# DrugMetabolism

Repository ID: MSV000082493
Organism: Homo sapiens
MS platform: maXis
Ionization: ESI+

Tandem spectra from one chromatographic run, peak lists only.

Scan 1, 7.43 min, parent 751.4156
MZ;Height
714.7248;6
712.3801;21
711.3783;57
710.4302;8
710.3784;37
709.5922;10
709.3816;100
709.3055;8
695.3633;14
693.3448;19
448.7322;7
410.8535;5
320.8896;6
317.0539;7
317.0333;8
264.9286;5
255.0387;5
216.9149;9
208.8919;6
188.9121;7
184.0766;6
175.1092;5

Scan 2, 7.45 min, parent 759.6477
MZ;Height
732.2205;6
636.0366;6
624.8604;7
620.0950;8
556.8792;5
488.8025;6
420.8939;7
418.8032;5
408.7693;7
369.8423;6
352.9029;14
300.1257;6
289.1833;6
260.9075;5
226.9510;11
226.8747;5
206.8948;7
185.0731;12
184.0726;100
176.0686;7
158.9612;6
128.9532;6

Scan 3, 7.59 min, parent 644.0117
MZ;Height
644.0139;100
620.6087;8
605.1234;10
596.6570;8
578.7427;8
578.3591;8
569.6651;11
568.6970;10
558.1492;8
557.2191;10
381.8011;6
377.9001;7
366.7333;8
318.7914;8
271.7850;8
268.1345;11
259.2383;14
250.9382;9
245.0848;6
214.9156;19
174.1030;7
163.9230;15

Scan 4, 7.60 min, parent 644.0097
MZ;Height
644.0059;100
620.1483;11
603.6747;5
587.2035;13
571.7072;8
558.7263;11
556.3321;10
505.8073;9
459.7406;6
458.7364;4
392.8126;9
324.9035;6
299.8046;5
266.9073;8
250.9501;10
214.9089;6
201.7934;6
160.9723;16
116.9740;9

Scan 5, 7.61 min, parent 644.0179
MZ;Height
644.0233;100
641.6882;6
631.7815;5
620.8933;5
613.7269;6
588.8666;7
585.1677;7
578.2560;8
577.7302;8
574.9493;6
571.0908;6
560.2552;6
552.6956;5
543.3658;5
542.7687;12
489.4319;7
446.8712;7
442.8223;5
413.8477;6
387.2028;7
302.8176;6
250.9397;6
